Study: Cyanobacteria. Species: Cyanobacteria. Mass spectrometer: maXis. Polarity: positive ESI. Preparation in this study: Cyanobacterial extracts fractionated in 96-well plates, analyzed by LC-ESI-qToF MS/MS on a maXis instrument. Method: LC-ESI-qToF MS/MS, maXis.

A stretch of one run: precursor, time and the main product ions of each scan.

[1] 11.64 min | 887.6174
[227.058:15]
[503.476:11]
[531.482:17]
[532.494:10]
[536.498:12]
[548.508:9]
[549.509:46]
[550.507:12]
[559.502:12]
[560.507:13]
[575.540:7]
[577.523:8]
[591.540:75]
[592.541:29]
[592.613:10]
[593.550:16]
[608.547:32]
[609.560:100]
[609.747:8]
[610.563:25]
[611.567:17]
[885.968:21]

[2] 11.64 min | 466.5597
[105.999:38]
[181.206:38]
[227.062:34]
[239.263:50]
[252.994:49]
[464.668:89]
[464.732:100]

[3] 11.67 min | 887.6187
[227.058:19]
[363.093:7]
[431.113:9]
[487.480:7]
[531.485:12]
[532.490:8]
[548.496:18]
[549.510:21]
[550.514:12]
[559.495:16]
[560.497:11]
[575.535:9]
[590.527:11]
[591.541:65]
[592.543:31]
[593.549:10]
[608.553:35]
[609.560:100]
[610.564:22]
[611.565:9]
[653.193:7]
[885.971:27]

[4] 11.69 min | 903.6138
[159.039:12]
[227.058:100]
[363.097:14]
[431.118:25]
[499.135:18]
[537.498:10]
[538.509:11]
[539.514:9]
[565.514:12]
[566.520:10]
[567.157:20]
[568.166:8]
[625.563:20]
[626.565:9]
[631.551:8]
[635.179:31]
[636.182:11]
[703.194:26]
[771.218:32]
[823.162:8]
[839.227:11]
[902.095:8]

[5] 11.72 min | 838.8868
[159.036:27]
[185.182:6]
[227.059:100]
[243.040:6]
[273.274:6]
[363.099:39]
[431.118:66]
[462.912:7]
[494.797:11]
[499.132:23]
[567.157:51]
[568.153:11]
[569.176:6]
[583.530:7]
[624.687:6]
[635.172:21]
[636.170:8]
[644.885:6]
[703.194:50]
[704.194:9]
[763.773:6]
[771.217:25]

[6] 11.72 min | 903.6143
[159.037:23]
[227.056:100]
[431.119:26]
[486.203:12]
[498.208:12]
[499.141:12]
[503.475:18]
[521.499:23]
[537.499:13]
[538.509:15]
[539.519:12]
[565.513:20]
[567.162:19]
[607.542:18]
[625.556:24]
[626.571:25]
[631.557:22]
[635.171:37]
[703.198:24]
[771.228:26]
[774.805:12]
[839.225:13]

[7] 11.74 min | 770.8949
[159.038:35]
[160.043:7]
[175.228:7]
[227.058:100]
[228.070:8]
[235.242:6]
[252.990:7]
[259.247:7]
[273.099:8]
[312.388:6]
[363.095:18]
[365.100:7]
[379.395:8]
[431.112:38]
[499.138:45]
[510.462:7]
[567.154:22]
[635.175:28]
[666.791:6]
[669.508:6]
[692.700:7]
[767.981:7]

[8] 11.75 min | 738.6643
[131.146:17]
[178.211:20]
[181.202:18]
[198.064:17]
[222.209:17]
[227.056:100]
[231.041:19]
[243.050:20]
[341.374:18]
[363.097:27]
[403.430:22]
[431.114:33]
[459.435:20]
[465.231:18]
[609.356:20]
[626.728:20]
[673.165:18]
[697.818:22]
[703.174:26]
[703.758:18]
[735.838:27]
[736.842:26]

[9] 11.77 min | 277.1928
[107.993:24]
[153.084:20]
[163.048:20]
[180.008:20]
[197.161:21]
[211.943:22]
[218.993:23]
[236.119:25]
[238.971:21]
[245.293:25]
[254.122:100]
[256.123:38]
[275.166:23]
[275.191:23]
[275.228:18]
[275.259:41]

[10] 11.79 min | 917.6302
[158.964:10]
[200.963:10]
[226.949:26]
[430.917:12]
[472.941:10]
[479.242:21]
[494.576:13]
[515.881:13]
[547.232:10]
[551.263:100]
[552.267:54]
[553.268:22]
[607.233:10]
[607.267:13]
[634.905:10]
[639.279:16]
[677.287:10]
[830.580:13]
[831.576:10]
[832.565:10]
[885.549:14]
[886.550:10]

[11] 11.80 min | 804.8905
[146.115:35]
[147.093:8]
[158.962:13]
[223.125:10]
[226.950:100]
[234.279:8]
[257.956:8]
[294.940:9]
[313.211:17]
[362.923:15]
[377.260:11]
[378.905:9]
[430.911:29]
[498.901:10]
[520.557:8]
[536.176:9]
[601.237:11]
[634.888:10]
[667.821:9]
[702.887:8]
[800.805:9]
[801.763:9]

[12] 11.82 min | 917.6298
[226.951:21]
[281.099:9]
[336.837:9]
[481.237:10]
[494.562:12]
[495.564:12]
[524.712:11]
[532.368:10]
[538.267:12]
[551.262:100]
[552.268:75]
[553.261:15]
[554.287:10]
[578.233:10]
[579.258:27]
[582.961:10]
[607.253:17]
[625.216:9]
[639.289:16]
[640.278:11]
[830.569:11]
[831.564:14]

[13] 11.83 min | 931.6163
[158.961:29]
[226.948:59]
[492.215:34]
[503.241:68]
[504.246:80]
[506.255:32]
[534.225:49]
[534.257:95]
[535.258:44]
[551.241:29]
[552.241:27]
[565.242:36]
[579.258:100]
[580.266:37]
[607.266:33]
[638.268:29]
[639.275:27]
[667.290:38]
[831.557:29]
[857.514:33]
[871.525:29]
[927.607:32]

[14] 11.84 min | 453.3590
[158.812:5]
[158.963:5]
[184.890:7]
[187.036:100]
[188.039:9]
[208.802:6]
[221.119:8]
[239.172:6]
[243.286:5]
[319.145:6]
[320.863:4]
[343.225:7]
[383.303:11]
[400.688:6]
[409.304:5]
[413.261:5]
[413.300:7]
[451.328:5]

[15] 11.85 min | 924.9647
[158.964:14]
[183.173:7]
[209.079:7]
[226.950:24]
[229.007:7]
[294.939:8]
[361.167:7]
[447.891:8]
[481.561:7]
[494.566:100]
[495.568:49]
[496.576:13]
[498.606:8]
[520.248:8]
[624.844:12]
[633.454:7]
[647.259:10]
[648.255:8]
[695.733:7]
[718.912:7]
[750.661:7]
[922.013:14]

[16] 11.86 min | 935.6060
[226.950:38]
[362.926:14]
[430.916:16]
[448.227:15]
[465.225:15]
[476.258:18]
[503.245:51]
[504.249:37]
[508.589:16]
[534.262:65]
[535.263:23]
[536.266:15]
[551.259:30]
[552.237:15]
[579.261:100]
[580.268:32]
[581.266:15]
[625.261:19]
[638.279:20]
[667.278:26]
[770.856:17]
[931.555:16]

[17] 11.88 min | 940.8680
[158.963:8]
[226.950:20]
[362.924:10]
[430.915:16]
[466.235:6]
[477.244:8]
[498.907:7]
[505.263:8]
[534.259:8]
[535.265:11]
[536.266:8]
[552.268:9]
[580.264:10]
[581.269:12]
[634.879:10]
[638.266:15]
[639.279:19]
[640.283:11]
[770.843:9]
[936.561:100]
[937.566:77]
[938.571:21]

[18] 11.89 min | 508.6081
[108.135:62]
[158.959:49]
[201.865:52]
[216.920:49]
[226.952:37]
[254.148:59]
[255.282:54]
[256.297:62]
[257.263:55]
[270.308:100]
[270.797:55]
[293.278:49]
[302.806:77]
[302.986:59]
[356.381:54]
[362.930:61]
[371.159:52]
[426.359:56]
[439.141:41]
[505.521:44]
[506.521:37]
[506.570:80]

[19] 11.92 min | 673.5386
[158.960:50]
[165.166:55]
[172.997:64]
[193.085:83]
[200.950:64]
[201.108:50]
[209.112:47]
[226.949:62]
[235.124:70]
[349.271:61]
[364.251:50]
[389.264:57]
[417.258:47]
[437.170:45]
[445.292:47]
[446.903:45]
[457.088:62]
[631.483:48]
[639.556:56]
[670.572:53]
[670.617:73]
[671.622:100]

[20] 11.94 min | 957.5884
[158.963:39]
[226.952:100]
[242.931:29]
[311.932:39]
[362.922:49]
[430.919:95]
[477.263:27]
[488.245:38]
[494.568:37]
[498.898:52]
[515.228:32]
[519.228:28]
[534.269:47]
[557.251:53]
[559.234:29]
[573.243:27]
[583.878:29]
[601.246:47]
[661.258:36]
[719.302:39]
[853.529:46]
[854.534:28]

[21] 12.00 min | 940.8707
[226.950:18]
[430.912:10]
[504.242:15]
[505.247:7]
[534.263:8]
[535.264:21]
[536.266:9]
[552.231:8]
[553.238:8]
[579.260:13]
[580.260:19]
[581.267:10]
[638.272:12]
[639.271:21]
[640.267:8]
[770.849:8]
[918.541:11]
[919.532:9]
[935.553:12]
[936.554:88]
[937.556:100]
[938.556:42]

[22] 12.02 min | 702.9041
[158.997:26]
[159.152:7]
[226.999:100]
[230.220:8]
[244.003:8]
[295.013:8]
[363.004:23]
[379.341:8]
[402.720:8]
[431.008:83]
[431.070:10]
[448.011:10]
[494.667:10]
[499.007:34]
[499.072:10]
[567.016:38]
[575.543:10]
[633.613:8]
[669.003:10]
[699.665:32]
[700.674:16]
[700.851:14]

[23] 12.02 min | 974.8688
[158.995:24]
[194.014:10]
[227.001:100]
[227.039:10]
[293.027:15]
[363.005:46]
[407.046:10]
[429.029:10]
[431.002:27]
[448.015:10]
[494.654:15]
[495.681:10]
[499.010:13]
[538.336:12]
[566.999:10]
[634.995:15]
[703.015:29]
[709.977:10]
[839.024:20]
[885.812:10]
[903.932:10]
[907.037:12]

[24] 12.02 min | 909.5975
[159.001:18]
[226.999:100]
[290.224:14]
[294.998:12]
[363.005:11]
[364.014:12]
[431.002:34]
[494.682:13]
[499.006:49]
[537.333:21]
[555.363:25]
[567.019:15]
[581.340:17]
[588.393:30]
[631.388:47]
[632.390:13]
[635.013:40]
[636.018:15]
[703.015:27]
[731.625:12]
[768.282:12]
[873.038:12]

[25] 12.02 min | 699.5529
[147.152:6]
[158.998:28]
[177.003:7]
[220.145:6]
[226.999:100]
[245.008:6]
[294.995:7]
[360.953:6]
[363.004:49]
[417.343:6]
[431.007:54]
[435.249:6]
[439.331:9]
[499.008:13]
[567.007:18]
[661.189:6]
[678.650:6]
[690.718:7]
[696.639:8]
[697.409:11]
[697.644:9]
[697.698:14]

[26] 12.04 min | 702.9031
[158.998:17]
[227.002:38]
[228.006:7]
[249.177:4]
[294.999:8]
[363.004:32]
[364.001:4]
[430.943:5]
[431.009:100]
[432.006:12]
[445.382:4]
[494.667:4]
[495.675:6]
[499.012:32]
[500.010:7]
[567.011:27]
[568.027:6]
[635.010:6]
[636.025:4]
[699.671:21]
[700.674:26]
[700.923:4]

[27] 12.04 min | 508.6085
[226.999:48]
[237.221:49]
[307.255:50]
[358.392:48]
[439.251:55]
[453.135:45]
[453.936:45]
[492.660:45]
[505.431:100]
[505.919:48]
[506.564:44]
[506.671:83]

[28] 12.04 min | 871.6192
[158.997:34]
[227.003:99]
[229.008:15]
[294.996:23]
[363.007:30]
[365.010:20]
[429.197:16]
[431.008:39]
[477.466:14]
[499.014:23]
[533.370:32]
[534.381:47]
[535.380:20]
[567.008:28]
[568.028:15]
[592.392:32]
[593.406:100]
[594.415:31]
[595.412:15]
[635.013:24]
[703.034:20]
[839.039:16]

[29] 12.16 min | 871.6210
[159.039:4]
[227.060:26]
[295.083:3]
[363.102:7]
[431.120:12]
[459.435:4]
[499.142:9]
[533.511:39]
[534.513:21]
[535.523:6]
[560.503:2]
[567.161:13]
[592.553:40]
[593.562:100]
[594.562:45]
[595.565:8]
[596.576:3]
[635.183:4]
[703.195:4]
[771.218:3]
[868.997:3]
[870.036:3]

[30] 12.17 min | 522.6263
[108.018:66]
[184.978:61]
[185.976:65]
[225.219:61]
[252.998:47]
[269.992:48]
[276.276:58]
[321.008:51]
[329.015:47]
[330.997:47]
[338.009:60]
[364.150:56]
[367.653:57]
[386.455:48]
[452.456:57]
[465.758:51]
[474.541:52]
[479.497:49]
[493.797:45]
[519.565:81]
[520.569:66]
[520.830:100]

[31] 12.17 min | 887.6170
[227.061:34]
[363.097:17]
[475.447:10]
[503.480:11]
[517.509:9]
[531.494:21]
[532.498:23]
[536.499:16]
[539.499:15]
[549.513:31]
[550.518:20]
[559.504:17]
[560.510:17]
[584.167:9]
[590.552:10]
[591.543:53]
[592.557:39]
[608.551:40]
[609.557:100]
[610.567:32]
[611.571:14]
[869.998:9]

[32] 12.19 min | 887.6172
[208.238:17]
[227.062:53]
[363.098:23]
[494.815:27]
[503.491:19]
[531.493:34]
[539.496:78]
[548.506:26]
[549.509:41]
[550.512:19]
[559.496:45]
[575.535:17]
[590.530:16]
[591.542:100]
[592.545:45]
[593.551:22]
[608.558:41]
[609.567:92]
[610.564:41]
[611.565:22]
[885.991:18]
[886.028:21]

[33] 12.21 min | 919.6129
[159.044:11]
[227.059:54]
[363.102:15]
[431.123:13]
[477.507:11]
[491.483:12]
[506.505:14]
[507.510:18]
[536.496:11]
[551.527:42]
[552.532:31]
[553.539:19]
[562.523:11]
[563.537:20]
[578.563:15]
[591.535:20]
[607.559:12]
[608.564:11]
[622.576:11]
[639.575:11]
[875.987:11]
[918.019:100]

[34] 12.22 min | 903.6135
[159.040:13]
[227.059:100]
[228.066:16]
[271.131:14]
[341.388:12]
[353.084:10]
[363.101:18]
[431.117:14]
[503.482:11]
[537.504:18]
[538.510:22]
[565.511:16]
[567.157:24]
[581.556:11]
[607.553:10]
[625.571:23]
[635.175:21]
[771.212:19]
[798.531:10]
[826.959:11]
[886.005:11]
[887.971:11]

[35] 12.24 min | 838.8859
[159.038:30]
[224.103:7]
[227.060:100]
[245.079:8]
[246.230:10]
[295.080:10]
[344.112:8]
[363.103:19]
[392.418:7]
[431.123:18]
[494.801:11]
[499.155:10]
[513.593:8]
[567.157:40]
[568.169:11]
[569.260:12]
[635.180:21]
[703.199:46]
[705.214:13]
[768.993:7]
[771.223:11]
[837.288:8]

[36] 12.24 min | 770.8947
[108.135:7]
[157.063:7]
[159.038:25]
[205.124:10]
[226.916:8]
[227.060:100]
[228.061:7]
[229.064:8]
[230.070:7]
[363.101:27]
[431.120:27]
[473.301:9]
[499.143:23]
[519.756:8]
[567.154:10]
[568.102:8]
[568.163:12]
[576.713:7]
[637.204:10]
[652.191:9]
[766.852:7]
[767.862:10]

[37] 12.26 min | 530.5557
[159.041:15]
[161.050:7]
[166.169:6]
[227.060:100]
[242.034:6]
[295.080:8]
[300.221:8]
[328.134:6]
[338.038:7]
[363.094:22]
[368.402:7]
[421.090:6]
[431.119:6]
[460.999:5]
[474.488:6]
[489.070:7]
[499.136:8]
[499.217:6]
[503.979:8]
[527.597:6]
[527.675:9]
[528.799:12]

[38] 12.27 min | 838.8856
[159.041:13]
[162.134:5]
[174.146:6]
[201.053:6]
[217.022:5]
[227.060:100]
[295.080:10]
[363.098:6]
[364.100:6]
[393.468:5]
[423.082:5]
[431.120:31]
[494.786:5]
[494.841:5]
[499.142:7]
[503.345:6]
[567.154:21]
[635.193:9]
[703.199:21]
[723.988:6]
[771.227:11]
[789.858:5]

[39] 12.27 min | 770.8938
[158.068:7]
[159.037:25]
[217.022:7]
[227.059:100]
[228.065:8]
[263.249:7]
[277.243:8]
[305.310:8]
[311.010:9]
[363.100:26]
[429.028:9]
[431.124:37]
[499.141:33]
[567.159:14]
[568.140:9]
[601.745:7]
[635.182:9]
[705.932:7]
[708.850:7]
[746.183:11]
[750.752:8]
[767.884:10]

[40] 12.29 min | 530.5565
[91.021:8]
[159.039:17]
[219.027:5]
[223.019:5]
[227.060:100]
[235.843:6]
[293.717:7]
[295.088:5]
[363.096:26]
[383.205:5]
[399.358:5]
[431.117:10]
[448.126:5]
[471.051:6]
[481.133:7]
[499.149:5]
[499.827:5]
[505.710:6]
[515.359:5]
[528.661:6]
[528.802:21]
[530.563:6]

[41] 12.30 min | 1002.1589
[159.040:16]
[175.027:8]
[227.060:50]
[228.067:11]
[295.080:9]
[327.006:8]
[363.103:17]
[381.224:9]
[457.054:10]
[494.803:100]
[495.805:49]
[496.814:14]
[510.813:8]
[520.674:8]
[549.784:8]
[561.497:8]
[567.161:11]
[568.188:12]
[572.152:8]
[698.168:8]
[703.197:18]
[988.902:9]

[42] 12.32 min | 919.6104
[227.062:38]
[448.440:40]
[477.494:54]
[491.481:48]
[506.509:46]
[518.478:63]
[519.527:58]
[534.520:37]
[535.519:57]
[536.496:46]
[551.526:69]
[552.539:37]
[563.541:78]
[564.538:47]
[578.570:100]
[579.564:44]
[591.542:45]
[604.557:44]
[609.563:42]
[622.577:39]
[651.599:56]
[918.024:59]

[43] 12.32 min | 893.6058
[195.160:2]
[223.236:2]
[227.061:6]
[275.291:2]
[337.087:3]
[383.907:2]
[427.442:2]
[461.778:2]
[538.490:3]
[539.440:2]
[539.500:100]
[540.506:50]
[541.509:8]
[542.483:3]
[555.496:3]
[570.551:3]
[571.536:2]
[583.510:3]
[615.552:5]
[743.966:2]
[884.206:2]
[891.003:2]

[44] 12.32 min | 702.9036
[159.041:31]
[191.063:9]
[193.221:10]
[227.061:84]
[228.061:13]
[229.067:9]
[249.132:8]
[295.085:16]
[353.410:9]
[363.101:35]
[364.096:9]
[364.389:10]
[431.122:100]
[432.127:9]
[443.489:21]
[487.025:11]
[494.805:18]
[499.139:24]
[567.159:31]
[699.852:70]
[700.785:10]
[700.858:67]

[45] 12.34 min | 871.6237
[227.060:6]
[533.512:41]
[534.514:14]
[535.515:4]
[592.553:41]
[593.561:100]
[594.565:35]
[595.569:6]

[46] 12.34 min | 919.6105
[477.492:60]
[491.481:63]
[503.485:33]
[506.511:73]
[518.479:54]
[519.521:43]
[520.532:42]
[535.491:79]
[536.502:63]
[551.525:68]
[552.535:61]
[563.537:82]
[564.542:65]
[578.566:100]
[579.569:40]
[591.549:33]
[605.562:45]
[609.560:33]
[622.575:68]
[651.595:38]
[901.980:42]
[918.022:54]

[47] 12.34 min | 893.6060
[227.060:5]
[244.058:3]
[498.476:3]
[538.489:2]
[539.500:100]
[539.590:2]
[540.242:3]
[540.503:50]
[541.509:9]
[556.511:3]
[557.511:3]
[560.509:2]
[571.576:2]
[583.511:3]
[611.574:2]
[614.542:4]
[615.558:5]
[616.555:5]
[761.136:2]
[889.996:3]
[891.004:3]

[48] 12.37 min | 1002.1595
[159.038:8]
[227.060:24]
[363.100:13]
[408.255:5]
[420.163:5]
[423.085:7]
[431.117:14]
[432.120:7]
[494.703:5]
[494.801:100]
[495.805:39]
[495.900:5]
[496.815:5]
[499.142:7]
[501.769:5]
[544.503:5]
[567.166:7]
[703.201:8]
[771.230:6]
[839.272:5]
[923.974:7]
[934.217:5]

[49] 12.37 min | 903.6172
[227.060:100]
[295.086:20]
[363.103:24]
[431.128:22]
[494.792:20]
[499.138:20]
[538.511:12]
[539.511:13]
[549.505:12]
[560.494:10]
[565.528:15]
[567.160:30]
[605.575:17]
[624.582:9]
[625.561:17]
[625.601:10]
[626.568:15]
[631.536:16]
[635.188:27]
[771.225:15]
[772.222:15]
[902.005:9]

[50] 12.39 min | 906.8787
[159.038:23]
[227.061:100]
[248.723:9]
[295.078:18]
[363.099:17]
[499.136:17]
[513.476:10]
[566.525:9]
[567.157:14]
[581.492:18]
[587.543:10]
[599.510:12]
[607.553:12]
[631.565:15]
[632.529:12]
[635.176:21]
[703.211:27]
[704.215:10]
[771.227:39]
[903.974:10]
[904.012:12]
[904.992:10]

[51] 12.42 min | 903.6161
[159.041:17]
[227.058:100]
[228.060:19]
[295.083:17]
[363.103:51]
[432.134:13]
[503.108:11]
[539.509:12]
[567.159:14]
[605.561:17]
[607.544:15]
[624.587:15]
[625.568:13]
[631.565:11]
[635.182:18]
[699.426:11]
[703.211:36]
[771.223:38]
[803.236:15]
[810.180:10]
[902.011:22]
[902.113:12]

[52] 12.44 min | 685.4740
[93.028:48]
[110.084:48]
[146.188:57]
[159.039:100]
[193.224:43]
[227.064:96]
[243.042:54]
[249.267:49]
[263.295:57]
[265.059:52]
[284.987:45]
[291.290:50]
[292.316:64]
[345.402:45]
[347.425:58]
[363.103:50]
[379.090:43]
[394.417:45]
[531.138:45]
[545.694:55]
[559.965:56]
[683.111:44]

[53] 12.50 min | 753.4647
[146.188:14]
[227.063:19]
[235.238:6]
[295.081:6]
[346.969:7]
[350.155:8]
[363.098:8]
[363.389:6]
[383.404:7]
[431.117:13]
[664.785:7]
[668.517:7]
[685.764:100]
[686.770:61]
[687.778:17]
[688.782:9]
[709.047:7]
[709.712:9]
[711.719:10]
[742.446:6]
[749.872:9]
[750.818:7]

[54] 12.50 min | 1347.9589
[159.048:4]
[217.022:4]
[227.062:12]
[363.104:4]
[380.090:3]
[431.121:4]
[432.121:4]
[475.209:3]
[562.040:4]
[685.539:4]
[685.765:100]
[686.770:26]
[687.776:8]
[709.344:3]
[734.510:3]
[798.150:4]
[895.009:3]
[1020.268:3]
[1129.843:4]
[1135.512:3]
[1245.456:3]
[1346.284:5]

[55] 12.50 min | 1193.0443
[159.041:6]
[175.017:8]
[227.060:29]
[363.102:7]
[448.152:6]
[494.771:6]
[531.703:7]
[532.102:6]
[533.111:6]
[557.326:8]
[568.179:7]
[685.766:100]
[686.770:62]
[687.777:37]
[704.801:7]
[813.164:7]
[841.260:7]
[935.308:6]
[1069.274:9]
[1111.330:9]
[1128.322:8]
[1191.307:7]

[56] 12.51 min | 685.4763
[685.476:100]

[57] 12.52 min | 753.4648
[94.071:4]
[158.979:5]
[205.057:4]
[226.963:5]
[242.929:3]
[245.162:3]
[247.089:4]
[275.170:3]
[346.796:4]
[362.948:4]
[388.869:3]
[484.988:3]
[546.531:3]
[663.491:4]
[685.473:100]
[685.710:4]
[686.335:4]
[686.474:47]
[687.478:11]
[709.422:5]
[749.550:4]
[753.463:9]

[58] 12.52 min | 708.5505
[369.235:9]
[402.258:11]
[430.934:10]
[440.239:16]
[441.252:10]
[495.290:100]
[496.298:36]
[497.304:10]
[509.360:9]
[551.357:49]
[552.362:9]
[607.427:20]
[608.425:19]
[608.461:9]
[663.494:45]
[664.495:48]
[689.473:9]
[705.177:12]
[705.510:16]
[705.615:12]
[706.171:11]
[708.546:77]

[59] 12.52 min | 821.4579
[67.947:8]
[135.099:9]
[157.181:7]
[158.141:8]
[158.969:12]
[161.115:15]
[162.120:8]
[163.126:9]
[188.870:8]
[226.963:20]
[328.954:7]
[329.275:9]
[414.998:8]
[515.971:9]
[566.927:8]
[585.555:7]
[671.874:11]
[685.475:100]
[686.476:55]
[687.484:23]
[770.925:8]
[796.854:7]
